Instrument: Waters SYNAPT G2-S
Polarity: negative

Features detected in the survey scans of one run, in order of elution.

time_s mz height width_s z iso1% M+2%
565 325.183 3.4e2 21 - - -
566 427.176 1.5e3 6 1 38 -
566 557.003 3.6e2 28 - - -
567 253.049 6.1e2 10 - - -
567 269.043 5.6e2 17 1 25 -
567 204.981 4.9e2 34 - - -
567 409.234 4.8e2 26 - - -
567 449.322 4.4e2 7 - - -
567 494.358 3.4e2 4 - - -
567 357.157 3.4e2 10 - - -
568 554.377 6.9e2 4 - - -
569 253.216 3.0e3 3 1 19 -
569 351.146 2.4e3 12 - - -
569 297.242 6.8e2 4 - - -
569 397.165 3.9e2 7 - - -
571 321.204 6.1e2 10 - - -
571 265.155 3.3e2 23 - - -
573 381.135 1.0e3 8 - - -
575 347.184 1.3e3 14 - - -
575 551.243 8.9e2 15 1 52 39
575 178.051 5.8e2 55 - - -
576 377.161 3.4e3 4 1 21 -
576 407.149 1.6e3 4 - - -
576 365.231 1.2e3 6 1 23 -
576 285.115 9.3e2 12 - - -
577 265.151 7.7e2 8 - - -
578 194.905 8.2e2 44 - - -
578 188.986 7.0e2 50 - - -
578 263.058 6.4e2 21 - - -
578 279.123 4.8e2 15 - - -
579 327.125 1.5e3 21 - - -
579 357.160 4.6e2 10 - - -
579 220.955 3.9e2 7 - - -
579 337.037 3.4e2 32 - - -
580 435.202 4.3e2 15 - - -
580 369.135 3.7e2 6 - - -
581 339.146 1.4e3 8 - - -
581 241.216 5.6e2 7 - - -
581 597.295 3.1e2 16 - - -
582 200.986 7.1e2 42 - - -
582 457.312 6.5e2 5 - - -
582 596.287 4.6e2 65 - - -
582 248.960 4.2e2 32 - - -
582 377.271 4.1e2 50 - - -
584 405.171 5.9e2 7 - - -
584 772.520 3.3e2 23 - - -
585 365.161 5.6e2 9 - - -
585 267.232 3.8e2 7 - - -
586 368.157 2.9e3 8 - - -
586 153.019 6.3e2 46 - - -
586 793.394 4.7e2 25 - - -
587 415.222 8.6e2 36 - - -
588 551.042 6.4e2 43 - - -
589 369.171 8.8e2 20 - - -
589 370.172 4.0e2 4 - - -
590 529.061 1.9e3 92 - - -
590 283.108 3.6e2 28 - - -
591 405.172 5.6e2 4 - - -
592 383.187 4.5e3 21 1 29 10
592 431.189 1.2e3 16 1 45 -
592 121.029 4.7e2 33 - - -
592 531.060 4.4e2 5 - - -
593 437.218 4.7e2 18 - - -
593 354.169 3.1e2 15 - - -
595 244.975 4.4e2 17 - - -
596 860.573 6.4e2 17 1 66 -
596 433.186 6.4e2 21 1 24 -
597 567.017 3.4e2 47 - - -
598 353.161 3.5e3 5 1 25 -
598 383.150 1.3e3 7 1 38 -
598 299.257 6.1e2 6 - - -
598 311.167 3.4e2 16 - - -
599 255.232 3.7e3 3 - - -
599 136.892 8.1e2 60 - - -
599 695.316 4.7e2 10 - - -
599 491.355 3.4e2 14 - - -
601 379.177 3.5e3 4 1 25 -
601 349.234 9.9e2 3 - - -
601 409.165 9.7e2 4 - - -
601 499.358 7.4e2 5 - - -
601 785.330 6.2e2 5 - - -
601 385.160 5.1e2 11 - - -
601 114.934 3.8e2 19 - - -
602 721.328 9.1e2 6 1 39 -
603 541.023 3.1e2 30 - - -
604 341.140 9.2e2 18 - - -
604 327.125 7.9e2 32 - - -
604 199.851 3.9e2 32 - - -
604 256.846 3.7e2 23 - - -
606 433.233 1.1e3 32 - - -
606 309.100 6.9e2 20 - - -
606 117.929 6.9e2 73 - - -
606 408.188 5.5e2 9 - - -
607 116.928 4.9e3 87 - - -
607 216.853 1.7e3 44 - - -
607 217.853 6.1e2 11 - - -
608 357.153 5.0e2 11 - - -
608 379.157 4.2e2 15 - - -
608 415.226 3.4e2 11 - - -
610 309.101 5.3e2 10 - - -
